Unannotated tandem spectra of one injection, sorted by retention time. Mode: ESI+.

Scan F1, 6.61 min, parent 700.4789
[110.0699,3] [111.0485,3] [119.0823,3] [123.1166,3] [124.0789,3] [227.2630,3] [238.2535,6] [250.2555,6] [264.2615,3] [268.2633,100] [269.2659,22] [270.2638,3] [286.2738,71] [287.2758,8] [312.1589,3] [317.0904,3] [415.2297,3] [433.2296,3] [437.1832,4] [484.4837,3] [547.8029,3] [700.4821,9]

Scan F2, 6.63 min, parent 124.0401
[90.9431,2] [124.0406,100]

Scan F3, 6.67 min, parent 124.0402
[95.9988,6] [96.0575,5] [122.1606,8] [124.0401,100]

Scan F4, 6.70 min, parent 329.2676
[81.0676,10] [83.0906,7] [85.0666,9] [95.0888,7] [121.0985,8] [129.0552,9] [131.0847,12] [133.1045,15] [135.1209,7] [147.9375,9] [177.1610,8] [193.1906,9] [201.1069,13] [219.2086,16] [237.2165,8] [239.2344,7] [261.1062,12] [271.0971,7] [294.0581,8] [294.2045,10] [325.0923,9] [329.2689,100]

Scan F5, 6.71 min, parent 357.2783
[83.0856,8] [93.0743,4] [109.1027,4] [121.1042,5] [133.1013,4] [135.1170,7] [147.1165,9] [161.1317,11] [163.1522,7] [173.1229,5] [175.1497,6] [189.1620,5] [193.1279,5] [201.1623,7] [215.1847,7] [218.2052,4] [221.1562,6] [247.1696,4] [264.2477,5] [275.2054,4] [277.2117,4] [357.2767,100]

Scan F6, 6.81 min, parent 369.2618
[85.0309,8] [109.1070,12] [131.0848,7] [153.1247,7] [208.0936,9] [209.1301,12] [213.0834,7] [214.9332,13] [251.0482,9] [279.2350,7] [302.1700,5] [312.1619,8] [314.1152,13] [324.6639,9] [325.9892,10] [339.1954,6] [358.2480,7] [360.7527,10] [367.2121,4] [367.2518,23] [369.2585,100]

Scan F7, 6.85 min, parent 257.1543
[81.0724,29] [109.1047,31] [130.0496,12] [145.0586,14] [146.0697,13] [147.1204,23] [150.0619,14] [178.0953,14] [179.0817,13] [184.0932,13] [207.1200,23] [225.1336,100] [226.1394,18] [227.0973,13] [228.0051,13] [228.0922,13] [233.1286,19] [234.1370,86] [237.2260,17] [243.1440,29] [246.1472,84] [257.1542,21]

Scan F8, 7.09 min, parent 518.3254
[86.0976,8] [95.0876,8] [104.1062,10] [109.1047,7] [125.0014,3] [129.1043,6] [135.1152,4] [146.9877,4] [184.0736,39] [185.0704,3] [260.0521,5] [311.2541,3] [319.2528,3] [337.2723,100] [338.2744,8] [457.2325,17] [458.2349,5] [498.2829,3] [500.2924,6] [516.3069,33] [516.6073,3] [518.3206,51]

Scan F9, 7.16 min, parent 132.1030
[86.0977,100] [98.0220,7] [112.0285,12] [132.1031,85]

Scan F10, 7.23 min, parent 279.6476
[81.0723,5] [86.0989,13] [104.1092,13] [125.0001,14] [131.0028,4] [136.9341,15] [154.9417,15] [158.0281,4] [162.9497,17] [172.9550,7] [181.0213,7] [184.0730,44] [198.9692,7] [216.9809,12] [222.0776,4] [240.1004,100] [241.1011,8] [246.1142,4] [250.1097,4] [254.9877,4] [271.1407,5] [273.0072,5]

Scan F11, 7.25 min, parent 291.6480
[79.0536,8] [86.0991,27] [93.0742,8] [104.1080,39] [118.9225,11] [124.9988,45] [127.1118,9] [136.9289,9] [153.0260,10] [166.0662,26] [167.0479,11] [180.9554,22] [181.0293,13] [184.0738,100] [185.0758,8] [187.0569,7] [210.9676,7] [216.9764,17] [240.1005,67] [245.0338,7] [261.1499,7] [283.1495,16]

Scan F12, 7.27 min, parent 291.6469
[79.0575,20] [86.0980,21] [88.0418,26] [104.1087,13] [125.0006,68] [126.0069,13] [131.0015,18] [139.0334,12] [149.0338,15] [154.9383,16] [165.0185,14] [166.0619,19] [167.0337,14] [180.9578,25] [181.0291,32] [181.0542,23] [184.0752,100] [198.9741,24] [216.9845,20] [240.0988,96] [241.1057,14] [258.0470,23]

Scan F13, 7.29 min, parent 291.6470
[86.0987,31] [87.1033,12] [104.1057,15] [121.0616,13] [125.0040,12] [130.0795,12] [131.0035,21] [139.0237,11] [152.1858,13] [154.9427,23] [162.9268,11] [166.0587,12] [172.9559,21] [173.0497,13] [181.0278,31] [184.0735,100] [190.9580,11] [198.9649,17] [216.9812,22] [240.0999,79] [245.0293,13] [256.0474,13]

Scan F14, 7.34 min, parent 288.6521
[81.0731,14] [86.0981,20] [95.0889,14] [110.0712,17] [125.0004,31] [154.9475,16] [165.0453,15] [184.0725,100] [193.1542,19] [196.9310,17] [196.9922,17] [197.9362,14] [198.9686,18] [214.9437,40] [226.9212,15] [237.9922,22] [240.0994,99] [240.7851,14] [256.0020,55] [274.0256,23] [280.1447,19] [287.1267,31]

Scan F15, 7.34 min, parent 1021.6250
[86.1004,1] [104.1089,6] [184.0736,60] [185.0761,3] [337.2735,2] [483.2462,1] [502.3264,3] [503.3369,1] [520.2216,1] [520.3394,100] [521.3434,25] [522.3433,3] [523.3499,1] [526.2935,1] [542.3185,4] [544.3406,10] [545.3391,3] [546.3430,1]

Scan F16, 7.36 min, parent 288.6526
[81.0789,15] [86.0961,16] [104.1093,11] [116.9870,10] [125.0033,21] [130.0245,11] [131.0006,11] [137.1368,10] [154.9444,18] [162.9497,18] [163.0155,19] [172.9554,12] [184.0735,62] [188.9267,15] [194.9931,11] [216.9829,41] [234.1751,12] [237.9916,17] [240.0997,100] [253.1094,12] [256.0120,42] [270.9734,17]

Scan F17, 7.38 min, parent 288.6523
[91.0555,13] [121.0993,13] [135.1184,17] [136.0000,16] [172.9474,16] [180.9599,21] [181.0561,23] [184.0727,100] [199.9327,15] [223.0668,13] [224.1024,16] [240.0991,46] [251.9951,16] [253.1396,17] [256.0054,77] [262.1128,18] [270.9659,17] [272.1587,15] [274.0129,25] [279.1364,15] [280.1534,24]

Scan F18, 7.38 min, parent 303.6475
[91.0562,25] [104.1089,29] [107.0639,11] [126.0256,12] [135.1209,14] [136.9321,18] [137.1333,14] [180.9567,17] [184.0727,20] [192.9756,12] [198.9678,17] [212.2361,34] [228.9819,17] [240.0765,12] [240.1016,39] [254.2328,11] [254.2851,29] [255.0873,14] [258.0376,25] [264.0663,11] [266.2833,16] [284.2969,100]

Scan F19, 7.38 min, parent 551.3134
[86.0993,4] [104.1085,19] [162.9467,7] [180.9550,4] [184.0756,15] [343.1931,5] [363.2863,27] [364.2932,7] [455.1864,4] [479.1875,7] [503.1830,5] [503.3355,7] [505.2332,8] [507.2472,5] [521.8175,4] [526.3362,5] [526.9966,5] [544.3344,6] [548.2799,18] [548.3533,10] [549.2703,8] [551.3157,100]

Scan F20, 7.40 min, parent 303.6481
[85.1015,25] [91.0556,40] [104.1113,21] [111.1156,20] [125.0009,48] [155.9335,22] [169.0473,26] [172.9536,33] [176.9900,25] [184.0755,32] [205.0411,17] [211.1286,22] [212.2430,50] [228.9726,21] [254.2618,18] [254.2860,36] [255.2928,25] [268.1338,23] [284.2974,100] [285.2979,21] [288.9561,21] [301.6759,49]

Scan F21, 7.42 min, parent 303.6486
[81.0739,24] [86.0981,21] [91.0536,53] [92.0577,32] [99.0784,22] [99.1156,27] [104.1072,23] [116.0686,26] [136.9332,24] [162.9501,30] [184.0733,50] [198.9696,19] [202.0688,22] [207.1433,34] [212.2341,59] [215.0705,22] [228.9902,20] [239.2346,22] [240.0985,63] [245.0466,21] [284.2958,100] [285.2952,40]

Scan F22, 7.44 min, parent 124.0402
[79.0582,4] [100.9481,5] [114.9676,4] [124.0416,100]

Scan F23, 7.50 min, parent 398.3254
[83.0851,3] [85.0303,37] [121.9370,3] [123.0867,3] [144.1022,3] [167.9068,3] [175.1479,2] [186.0546,3] [219.2134,3] [237.2226,2] [247.1389,2] [268.1387,2] [286.1566,2] [287.1242,3] [296.2982,9] [297.2057,3] [313.6747,3] [327.6748,3] [339.2550,9] [368.6848,2] [396.1580,3] [398.3249,100]

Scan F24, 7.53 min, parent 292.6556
[95.0856,28] [112.9941,19] [120.0228,17] [125.0022,54] [131.0026,17] [136.9109,17] [136.9329,30] [150.0373,15] [154.9435,32] [159.1188,16] [167.0400,16] [181.0242,37] [184.0561,17] [184.0755,57] [188.9221,17] [190.9644,37] [226.9432,17] [235.1301,16] [240.0993,100] [241.0956,17] [259.1612,16] [283.1291,20]

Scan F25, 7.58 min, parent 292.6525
[79.0582,42] [81.0713,23] [86.0968,100] [104.1162,47] [125.0002,26] [136.9297,46] [154.9414,43] [172.9577,20] [176.9512,27] [183.0331,28] [184.0762,89] [191.0514,22] [195.9449,38] [198.9687,29] [199.9762,24] [210.9686,31] [226.9507,30] [240.0947,27] [244.9503,22] [274.1221,29] [289.1363,47] [290.7748,22]

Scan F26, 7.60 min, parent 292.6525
[93.0687,27] [118.9233,31] [125.0023,69] [133.0473,36] [159.0336,19] [160.8933,19] [166.9752,20] [170.9174,30] [184.0575,41] [184.0783,56] [186.9297,15] [190.9616,31] [198.9735,36] [213.9538,22] [239.9948,30] [240.1014,100] [246.1653,31] [256.0089,30] [257.0114,56] [272.0139,26] [275.1440,69] [277.1400,34]

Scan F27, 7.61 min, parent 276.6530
[84.0761,26] [90.0842,40] [101.0447,23] [104.1067,50] [118.9243,35] [153.1617,32] [172.9597,14] [176.9313,23] [184.0723,100] [185.0846,26] [196.9246,35] [198.9691,49] [199.9781,29] [206.0962,20] [215.1235,23] [216.9741,33] [223.1735,26] [230.0066,46] [240.1066,26] [242.0626,24] [255.1262,42] [256.0124,38]

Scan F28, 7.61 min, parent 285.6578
[104.1042,57] [124.9983,42] [136.9296,26] [138.9763,24] [139.0345,25] [150.0357,27] [154.9402,61] [180.9598,58] [184.0738,100] [198.9666,37] [210.9676,61] [228.9769,22] [254.9950,35] [258.0433,45] [265.1317,26] [267.8523,33] [268.1460,42] [273.0014,25] [273.1512,34] [276.8908,44] [277.1542,52] [277.1957,22]

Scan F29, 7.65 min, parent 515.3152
[86.0989,7] [104.1085,61] [105.1123,2] [146.9832,13] [162.9466,3] [180.9577,1] [184.0730,5] [198.9666,2] [216.9775,3] [228.9801,2] [240.1043,2] [313.2750,15] [314.2753,4] [359.1813,2] [459.1797,2] [459.2478,100] [460.2514,17] [478.2635,2] [478.3295,9] [485.7832,2] [486.2854,2] [515.3143,81]

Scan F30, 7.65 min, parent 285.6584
[104.1084,40] [112.9926,11] [118.9196,14] [131.0021,18] [136.9279,21] [141.0909,9] [161.2020,11] [172.9552,9] [184.0730,26] [190.9642,14] [192.9599,10] [216.9797,13] [226.0170,11] [249.1370,11] [254.9851,17] [258.8653,11] [268.2701,13] [277.1559,100] [278.2942,9] [278.8041,10] [281.1029,10] [281.8206,9]

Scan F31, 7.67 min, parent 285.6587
[85.1054,38] [95.0893,26] [104.1083,53] [109.1074,33] [136.9336,74] [153.9263,27] [168.1389,29] [180.9579,69] [184.0739,100] [190.9577,25] [205.7674,26] [210.9708,48] [228.9824,74] [237.7990,25] [240.2361,28] [244.9455,42] [258.0444,36] [261.7242,37] [268.0481,29] [277.1479,85] [281.8743,29] [282.8853,35]

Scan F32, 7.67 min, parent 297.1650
[83.0877,26] [86.0981,20] [95.0880,38] [125.0010,42] [154.9429,33] [158.0237,24] [180.9602,30] [185.0311,27] [195.1731,23] [206.9230,36] [214.9380,21] [237.9960,24] [256.0046,89] [260.1290,21] [270.9745,26] [272.1211,30] [275.0164,28] [277.1542,100] [281.2167,33] [281.8550,34] [282.1992,23] [295.1530,22]

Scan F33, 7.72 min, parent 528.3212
[86.0980,9] [104.1094,26] [105.0721,3] [125.0023,4] [184.0746,15] [185.0768,8] [186.0785,15] [195.0014,3] [240.1009,4] [313.2611,4] [313.2939,4] [339.2881,7] [340.2968,10] [387.2882,24] [388.2864,4] [459.2500,5] [475.2114,6] [478.3350,4] [496.3476,4] [510.3045,6] [525.3640,12] [528.3204,100]

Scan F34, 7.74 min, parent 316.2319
[87.0265,10] [101.0433,11] [109.1049,35] [125.0022,12] [130.0285,13] [190.9707,9] [212.2421,24] [213.2029,10] [213.2406,12] [268.1465,10] [270.2244,39] [274.0197,16] [276.8419,17] [277.1346,11] [281.0139,13] [294.0583,16] [304.1232,12] [313.0467,13] [314.1802,14] [314.2738,11] [314.3033,10] [316.2304,100]

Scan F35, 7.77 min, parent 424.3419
[85.0303,21] [86.0355,2] [95.0863,3] [137.1308,1] [144.1036,4] [147.1181,1] [151.0264,1] [154.9409,1] [159.0709,1] [165.1730,1] [245.2194,1] [255.1524,1] [263.2340,1] [281.1556,1] [295.2080,2] [322.2400,1] [327.1198,1] [339.2126,2] [340.2279,2] [344.2202,1] [372.6943,1] [424.3409,100]

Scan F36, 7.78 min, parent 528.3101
[104.1064,10] [134.1026,14] [135.9954,10] [145.1099,10] [184.0730,32] [185.0793,14] [186.0775,41] [223.0614,13] [240.1010,15] [340.2942,43] [387.2883,43] [389.3003,12] [475.2062,20] [476.2178,12] [485.2737,11] [496.3391,25] [510.2925,18] [522.3573,11] [525.2943,20] [525.3680,42] [526.3137,17] [528.3174,100]

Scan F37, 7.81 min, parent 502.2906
[136.9346,4] [164.0066,4] [184.0769,6] [192.9566,5] [195.0032,6] [210.9729,4] [335.3069,3] [339.2496,4] [339.2882,22] [357.2267,4] [363.2923,6] [441.2360,5] [445.2717,6] [458.9251,4] [459.2466,66] [460.2527,12] [475.2148,13] [493.2194,4] [499.3470,8] [499.7756,4] [500.3413,3] [502.2873,100]

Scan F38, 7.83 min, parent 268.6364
[81.1122,46] [86.1014,74] [115.9770,50] [118.9218,48] [120.0899,93] [123.1138,50] [139.0310,63] [139.1429,48] [140.0976,54] [152.0378,72] [167.0290,57] [172.9537,46] [184.0758,74] [210.9624,50] [211.0643,52] [211.9397,52] [213.9570,96] [228.9779,100] [244.0253,63] [245.9501,43] [255.0067,98] [267.1128,46]

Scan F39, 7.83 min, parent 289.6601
[97.0647,30] [104.1092,52] [112.9929,33] [134.0571,29] [149.9728,38] [164.9384,24] [174.9268,24] [179.1089,43] [184.0736,39] [195.0656,24] [198.9702,31] [222.1357,27] [240.0988,100] [247.0786,24] [256.0041,31] [269.0777,42] [276.7200,24] [277.1511,87] [278.1233,29] [280.1432,27] [282.1656,30] [286.1579,44]

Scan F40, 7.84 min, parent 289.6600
[86.0999,63] [95.0897,35] [104.1077,51] [137.1342,32] [151.1553,52] [154.9446,58] [158.0342,32] [180.9581,39] [219.9490,33] [226.9457,61] [228.9711,34] [240.0954,100] [242.1207,65] [252.9660,43] [255.9982,41] [268.1312,52] [276.0341,35] [276.8745,33] [277.1576,96] [281.1440,35] [286.1593,63] [288.1471,46]

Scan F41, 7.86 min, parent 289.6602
[104.1123,32] [107.0899,30] [135.9996,32] [136.9317,32] [141.0123,27] [147.0197,29] [184.0747,67] [186.0767,35] [193.0300,28] [196.9513,27] [235.9762,26] [240.1053,83] [240.9588,25] [255.9983,100] [265.2432,34] [268.1349,39] [276.0214,32] [276.0803,32] [276.8082,27] [277.1547,84] [278.1577,28] [283.1577,25]

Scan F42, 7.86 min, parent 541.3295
[86.0981,6] [104.1091,55] [146.9830,14] [164.9903,4] [180.9606,2] [184.0751,16] [206.0555,2] [260.9244,3] [281.1634,4] [334.1492,3] [339.2263,4] [339.2910,20] [340.2995,2] [441.2403,4] [475.2117,4] [485.2641,100] [486.2689,21] [501.2166,3] [504.3453,5] [522.3502,2] [539.2999,2] [541.3332,41]

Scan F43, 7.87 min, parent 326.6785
[124.9975,12] [129.0900,12] [131.0846,16] [134.1679,19] [136.9241,13] [153.1239,14] [154.0269,14] [156.9382,17] [162.9461,13] [166.0626,12] [167.0816,16] [180.9550,15] [184.0693,28] [184.9198,13] [199.9475,13] [213.1364,13] [284.0688,12] [284.2468,13] [285.3063,15] [286.1046,13] [290.1669,100] [317.6628,31]

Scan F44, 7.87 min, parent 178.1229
[119.0534,10] [121.0675,10] [167.0209,10] [178.1218,100]

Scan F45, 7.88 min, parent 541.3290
[86.0996,10] [87.1013,2] [95.0881,2] [104.1082,49] [105.1128,3] [146.9823,12] [162.9487,3] [184.0747,13] [240.1031,2] [254.9948,3] [334.9536,2] [339.2897,13] [340.2933,4] [441.2444,4] [475.2072,6] [476.2254,3] [483.2463,2] [485.2639,100] [486.2651,21] [504.3468,4] [522.3600,2] [541.3292,38]

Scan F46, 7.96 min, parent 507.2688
[86.0977,5] [104.1073,35] [125.0026,17] [131.0670,8] [176.9971,8] [184.0737,99] [195.0040,14] [241.1306,6] [243.0875,5] [300.1963,5] [313.2735,23] [327.2946,12] [328.2918,5] [339.2908,6] [363.1763,6] [365.3030,16] [366.3223,9] [409.2220,5] [415.2278,7] [494.2810,5] [505.2801,9] [507.2708,100]

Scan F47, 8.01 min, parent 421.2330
[146.9874,7] [169.1025,9] [184.0705,19] [185.2207,8] [221.0487,7] [224.0825,8] [258.0458,6] [259.0189,6] [286.0053,6] [290.1567,9] [299.1505,6] [301.0737,6] [321.1467,29] [339.2185,12] [351.1885,7] [357.2380,8] [369.1961,12] [376.2653,8] [383.1848,7] [419.1819,40] [419.3121,7] [421.2352,100]

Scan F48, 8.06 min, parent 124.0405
[122.0283,4] [124.0404,100]

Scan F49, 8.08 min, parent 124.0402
[78.0352,6] [80.0538,5] [84.9597,2] [121.0392,4] [124.0412,100]

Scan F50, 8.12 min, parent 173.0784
[132.0012,10] [138.9663,10] [144.0994,11] [148.0522,6] [150.0146,17] [157.0609,9] [173.0799,100]

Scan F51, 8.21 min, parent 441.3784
[87.0478,7] [118.9235,8] [147.1129,11] [163.0573,8] [175.1195,12] [183.1777,5] [197.0638,7] [229.1277,6] [267.2713,6] [274.1744,6] [281.1086,7] [291.3263,8] [305.3773,6] [331.1026,6] [347.0839,5] [365.9304,6] [373.1137,6] [403.9789,7] [404.2816,6] [424.3651,8] [439.3925,14] [441.3814,100]

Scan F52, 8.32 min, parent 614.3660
[117.0720,5] [122.0615,12] [140.0748,15] [158.0819,24] [159.0845,12] [161.1000,5] [176.0911,10] [220.0382,8] [274.0617,6] [293.2933,6] [337.2163,6] [341.3051,45] [342.3067,16] [384.3878,5] [482.3228,12] [542.3275,20] [543.3253,9] [560.3316,33] [561.3422,19] [578.3508,8] [596.3605,15] [614.3673,100]

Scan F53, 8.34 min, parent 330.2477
[97.0653,23] [97.1029,36] [129.0560,21] [146.1530,22] [156.0402,29] [210.9720,26] [226.9390,22] [228.9849,29] [240.0303,21] [240.1010,34] [240.2726,43] [241.2761,35] [267.1996,25] [285.2519,24] [301.1445,24] [308.6685,24] [311.1576,28] [312.1168,22] [312.9580,23] [323.1676,34] [327.6925,26] [330.2478,100]

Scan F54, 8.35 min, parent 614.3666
[122.0627,29] [140.0734,15] [158.0816,39] [176.0936,28] [191.1236,10] [194.0996,10] [220.0355,21] [341.3026,100] [342.3046,20] [378.2273,9] [386.3039,11] [482.3242,9] [491.3233,11] [542.3160,12] [543.3254,15] [560.3332,58] [561.3350,20] [595.2068,10] [596.3542,24] [597.3557,13] [611.3487,8] [614.3648,91]

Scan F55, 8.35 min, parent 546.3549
[86.0985,12] [122.0276,5] [146.9822,28] [147.1666,5] [176.9899,5] [184.0756,14] [192.9552,5] [207.9973,10] [210.9738,5] [228.9810,8] [341.3039,29] [449.7588,5] [461.2629,40] [462.2351,5] [477.2317,7] [487.2754,21] [488.2928,7] [534.2485,5] [544.3454,5] [544.3867,7] [544.8337,5] [546.3491,100]

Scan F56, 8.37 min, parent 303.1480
[88.0413,71] [118.9228,29] [136.9313,100] [153.1311,15] [154.9438,94] [172.9522,62] [181.1606,15] [184.0757,42] [192.9582,24] [208.9753,26] [210.9671,22] [228.9718,23] [240.1033,37] [246.9908,54] [247.2401,19] [248.2521,19] [262.7331,15] [265.2583,15] [283.0951,17] [286.0067,24] [290.0710,19] [301.1482,34]

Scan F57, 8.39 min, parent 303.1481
[88.0418,100] [106.0495,23] [118.9225,34] [136.9334,38] [154.9415,41] [155.1830,14] [172.9546,30] [190.9644,18] [192.9586,17] [210.9673,14] [228.9758,44] [229.9739,11] [246.9912,15] [257.1342,8] [265.2448,10] [267.9835,12] [270.1442,21] [279.1534,13] [283.1378,13] [292.1426,25] [299.6877,9] [301.1448,20]

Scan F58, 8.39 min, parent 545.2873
[106.0522,32] [136.9379,8] [154.9438,8] [172.9561,8] [176.9904,13] [184.0744,13] [195.0043,8] [207.9986,20] [282.0328,11] [308.9463,14] [341.3057,100] [342.3121,11] [443.2498,21] [461.2625,73] [462.2701,15] [477.2252,26] [492.7650,9] [495.2361,14] [526.3337,9] [527.3196,13] [535.2518,8] [542.3281,7]

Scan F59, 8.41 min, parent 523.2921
[81.0715,1] [88.0414,14] [98.9850,2] [104.1070,1] [106.0514,14] [125.0012,2] [155.0107,8] [173.0206,8] [184.0741,25] [242.0396,1] [260.0530,4] [267.2673,3] [308.2950,1] [341.3053,100] [342.3079,17] [354.3004,11] [355.3075,2] [421.2722,18] [422.2728,2] [477.2272,1] [508.3024,16] [509.3077,3]

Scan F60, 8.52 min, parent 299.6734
[86.0988,15] [104.1092,38] [118.9224,23] [136.9336,75] [154.9433,28] [172.9552,40] [184.0739,29] [190.9616,18] [210.9694,18] [228.9744,31] [245.2312,15] [246.9918,27] [252.1254,12] [268.7445,16] [270.1489,19] [279.0909,11] [279.1581,14] [290.1754,16] [290.7638,17] [291.1718,69] [296.8316,11] [299.6732,100]

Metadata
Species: Mus musculus
MS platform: maXis
Preparation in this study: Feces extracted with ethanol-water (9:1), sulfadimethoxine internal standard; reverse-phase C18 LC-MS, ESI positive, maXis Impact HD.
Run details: method: reverse phase C18, ESI positive, maXis Impact HD; antibiotics: none; health: SI, NASH, obese, CD8KO; time: 11 months; extract: ethanol-water (9:1); material: feces; genotype: Cd8a knockout; strain: C57Bl/6; treatment: high-fat diet
Dataset: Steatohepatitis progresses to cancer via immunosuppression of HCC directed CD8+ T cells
